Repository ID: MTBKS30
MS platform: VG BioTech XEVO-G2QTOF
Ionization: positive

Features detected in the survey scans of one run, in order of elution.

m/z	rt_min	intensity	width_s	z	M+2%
174.077	1.20	2.5e2	6	-	-
162.074	1.20	2.0e2	4	-	-
274.939	1.20	1.5e2	5	-	-
153.127	1.20	1.5e2	5	-	-
136.064	1.20	2.7e2	8	-	-
114.971	1.20	1.5e2	4	-	-
130.966	1.21	2.8e2	11	-	-
128.951	1.21	2.6e2	14	-	-
382.024	1.22	2.0e2	5	-	-
161.046	1.22	1.3e2	8	-	-
381.076	1.24	3.3e2	2	-	-
201.956	1.24	3.1e2	2	-	-
136.061	1.24	2.6e2	9	-	-
179.051	1.25	2.8e2	2	-	-
291.951	1.25	2.3e2	9	-	-
215.014	1.25	2.0e2	3	-	-
189.045	1.25	1.6e2	14	-	-
172.061	1.25	1.5e2	4	-	-
336.943	1.25	1.6e2	3	-	-
124.041	1.25	1.5e2	2	-	-
143.959	1.25	1.3e2	10	-	-
407.030	1.26	2.3e2	4	-	-
158.013	1.26	1.5e2	2	-	-
130.086	1.27	1.5e2	5	-	-
394.986	1.28	2.1e2	6	-	-
101.023	1.28	1.6e2	10	-	-
212.004	1.28	1.5e2	7	-	-
307.085	1.29	3.5e2	4	-	-
70.066	1.29	1.9e2	8	-	-
193.034	1.29	1.6e2	7	-	-
142.088	1.30	2.3e2	4	-	-
145.050	1.30	1.4e2	7	-	-
102.055	1.33	4.0e2	5	-	-
277.036	1.33	3.0e2	8	-	-
411.147	1.33	1.5e2	9	-	-
127.043	1.33	1.4e2	5	-	-
246.093	1.35	4.0e2	7	-	-
382.018	1.35	2.4e2	12	-	-
346.046	1.35	2.4e2	6	-	-
381.082	1.35	2.4e2	11	-	-
83.032	1.35	1.6e2	4	-	-
233.984	1.35	1.4e2	5	-	-
287.977	1.36	2.0e2	12	-	-
508.045	1.36	1.8e2	4	-	-
345.130	1.38	3.7e2	5	-	-
231.094	1.38	3.0e2	5	-	-
509.036	1.38	1.6e2	5	-	-
335.076	1.39	3.4e2	8	-	-
311.089	1.39	2.8e2	7	-	-
340.082	1.39	2.5e2	4	-	-
251.069	1.40	4.4e2	7	-	-
180.048	1.40	1.9e2	10	-	-
347.153	1.41	2.5e2	2	-	-
347.140	1.43	2.4e2	9	-	-
409.031	1.43	1.8e2	6	-	-
426.014	1.46	3.5e2	8	-	-
137.062	1.46	2.1e2	6	-	-
527.217	1.46	1.3e2	9	-	-
304.063	1.48	2.6e2	7	-	-
427.021	1.48	2.6e2	14	-	-
137.057	1.48	1.7e2	8	-	-
265.107	1.48	1.4e2	13	-	-
394.993	1.49	3.6e2	6	1	-
264.962	1.49	1.6e2	8	-	-
68.997	1.51	1.8e2	18	-	-
245.948	1.51	1.6e2	5	-	-
347.978	1.51	1.3e2	7	-	-
215.017	1.52	4.1e2	5	-	-
287.980	1.52	2.9e2	5	-	-
193.035	1.52	2.6e2	6	-	-
407.029	1.52	1.8e2	11	-	-
332.561	1.52	1.8e2	5	-	-
158.010	1.52	1.6e2	9	-	-
262.998	1.52	1.5e2	6	-	-
309.167	1.52	1.4e2	15	-	-
201.954	1.54	3.8e2	9	-	-
231.991	1.54	1.6e2	5	-	-
309.099	1.54	1.6e2	7	-	-
287.963	1.55	1.7e2	7	-	-
166.075	1.55	1.3e2	8	-	-
256.132	1.56	1.6e2	9	-	-
391.979	1.56	1.4e2	8	-	-
176.028	1.56	1.3e2	7	-	-
123.055	1.59	2.9e2	5	-	-
160.111	1.59	2.2e2	7	-	-
170.083	1.59	1.5e2	6	-	-
102.052	1.60	1.6e2	6	-	-
664.121	1.61	1.3e2	6	-	-
143.128	1.61	2.1e2	6	-	-
160.107	1.62	3.0e2	6	-	-
184.986	1.62	1.5e2	3	-	-
428.034	1.63	1.6e2	4	-	-
381.082	1.63	1.3e2	5	-	-
114.971	1.65	1.6e2	8	-	-
147.033	1.65	2.2e2	2	-	-
228.965	1.65	1.9e2	2	-	-
186.955	1.65	1.6e2	3	-	-
114.055	1.65	1.4e2	12	-	-
130.005	1.66	1.8e2	2	-	-
143.959	1.66	2.6e2	6	-	-
